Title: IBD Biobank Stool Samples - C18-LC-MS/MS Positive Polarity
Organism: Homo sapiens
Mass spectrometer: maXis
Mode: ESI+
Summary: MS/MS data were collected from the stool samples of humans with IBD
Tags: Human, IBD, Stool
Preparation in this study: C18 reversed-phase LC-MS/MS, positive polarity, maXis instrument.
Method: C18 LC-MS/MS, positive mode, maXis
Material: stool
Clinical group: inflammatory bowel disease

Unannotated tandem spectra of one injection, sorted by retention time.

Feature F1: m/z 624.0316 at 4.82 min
Very strong [>60%]: 622.029
Medium [5-25%]: 540.006
Weak [<5%]: 477.987

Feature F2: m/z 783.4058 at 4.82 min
Very strong [>60%]: 437.193
Strong [25-60%]: 373.273 355.262 438.195
Medium [5-25%]: 391.282 309.256 356.266 374.276 337.251 310.260

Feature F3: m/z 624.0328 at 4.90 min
Very strong [>60%]: 622.028
Medium [5-25%]: 540.004 477.988
Weak [<5%]: 558.015

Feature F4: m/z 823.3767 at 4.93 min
Very strong [>60%]: 437.191
Medium [5-25%]: 438.196 313.213
Weak [<5%]: 409.171

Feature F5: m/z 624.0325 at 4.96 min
Very strong [>60%]: 622.029
Medium [5-25%]: 540.005 558.015
Weak [<5%]: 477.988

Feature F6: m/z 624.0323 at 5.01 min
Very strong [>60%]: 622.029
Medium [5-25%]: 540.005
Weak [<5%]: 477.988

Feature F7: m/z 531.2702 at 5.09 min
Very strong [>60%]: 119.085
Medium [5-25%]: 133.064 263.126 120.088 135.079 497.149 111.043
Weak [<5%]: 410.121 105.067

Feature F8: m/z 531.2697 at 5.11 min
Very strong [>60%]: 119.085
Medium [5-25%]: 133.063 410.119 120.088 118.083 497.153 263.126 135.080 515.165
Weak [<5%]: 451.147

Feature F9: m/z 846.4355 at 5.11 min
Very strong [>60%]: 415.208 119.085 437.189
Strong [25-60%]: 135.080 281.136 416.212
Medium [5-25%]: 120.087 147.064 313.213 417.215

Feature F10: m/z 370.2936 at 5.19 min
Very strong [>60%]: 370.297 356.209 144.100
Strong [25-60%]: 311.219 165.054 298.987 275.036 223.038 97.064
Medium [5-25%]: 135.079

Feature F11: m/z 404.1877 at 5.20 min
Very strong [>60%]: 368.168
Strong [25-60%]: 353.142 386.179
Medium [5-25%]: 369.169 326.118 250.091 354.148 313.173 314.118 387.184

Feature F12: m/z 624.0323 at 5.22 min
Very strong [>60%]: 622.029
Medium [5-25%]: 540.004 477.988

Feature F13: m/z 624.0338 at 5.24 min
Very strong [>60%]: 622.029
Medium [5-25%]: 540.005 477.988
Weak [<5%]: 558.015

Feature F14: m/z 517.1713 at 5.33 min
Very strong [>60%]: 517.172
Strong [25-60%]: 299.201 327.196
Medium [5-25%]: 345.211 119.087 264.268 323.164 297.181 231.140 283.172

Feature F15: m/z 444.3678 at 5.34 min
Very strong [>60%]: 444.367
Medium [5-25%]: 367.281 119.086 144.100 111.114 336.187 149.131 163.149 121.100 135.079

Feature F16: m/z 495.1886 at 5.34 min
Very strong [>60%]: 181.026
Strong [25-60%]: 227.047 313.118 369.180 439.128 495.192 195.038 193.123 437.188
Medium [5-25%]: 189.029

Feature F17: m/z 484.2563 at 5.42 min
Very strong [>60%]: 299.252
Medium [5-25%]: 155.008 300.254 173.015 215.048 312.249 243.224 379.213
Weak [<5%]: 166.038 184.072

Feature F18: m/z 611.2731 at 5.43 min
Very strong [>60%]: 611.274 325.149
Strong [25-60%]: 297.117 298.123
Medium [5-25%]: 299.130 344.163 593.252 119.086 437.183 404.187

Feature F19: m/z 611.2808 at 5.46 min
Very strong [>60%]: 611.276 325.154
Strong [25-60%]: 297.122 437.193 253.133
Medium [5-25%]: 298.125 438.189 327.162 281.116 386.187

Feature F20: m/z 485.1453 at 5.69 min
Very strong [>60%]: 485.144
Strong [25-60%]: 299.257
Medium [5-25%]: 312.255 184.074 263.097 299.197 191.021 445.195 294.202 353.170

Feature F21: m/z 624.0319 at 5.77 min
Very strong [>60%]: 622.029
Medium [5-25%]: 540.005 477.988

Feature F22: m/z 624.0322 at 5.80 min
Very strong [>60%]: 622.029
Medium [5-25%]: 540.004
Weak [<5%]: 477.988

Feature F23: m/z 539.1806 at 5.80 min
Very strong [>60%]: 539.182
Strong [25-60%]: 438.170
Medium [5-25%]: 537.246 482.158 450.190 354.369 359.243 439.167 297.113 253.131

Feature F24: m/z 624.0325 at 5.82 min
Very strong [>60%]: 622.029
Medium [5-25%]: 540.005 477.989
Weak [<5%]: 558.015

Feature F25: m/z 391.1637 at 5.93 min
Very strong [>60%]: 391.163
Medium [5-25%]: 353.168 307.170 309.180 197.026 249.057 175.098 296.111 299.988 363.236

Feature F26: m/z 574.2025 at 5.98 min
Very strong [>60%]: 556.192
Strong [25-60%]: 557.193 313.273 558.189
Medium [5-25%]: 453.165 454.172 155.010 455.169 314.275 353.131

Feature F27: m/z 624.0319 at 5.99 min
Very strong [>60%]: 622.029
Medium [5-25%]: 540.005 477.989
Weak [<5%]: 558.014

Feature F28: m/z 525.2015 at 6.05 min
Very strong [>60%]: 525.202
Medium [5-25%]: 468.178 481.209 523.266 245.068 481.248 317.102 507.186 123.082 228.060

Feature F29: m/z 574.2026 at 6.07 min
Very strong [>60%]: 556.194
Strong [25-60%]: 557.196 558.193 453.164
Medium [5-25%]: 313.270 400.189 411.122 353.130 327.208 379.213

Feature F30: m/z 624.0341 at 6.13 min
Very strong [>60%]: 622.029
Medium [5-25%]: 540.005
Weak [<5%]: 477.987 558.014
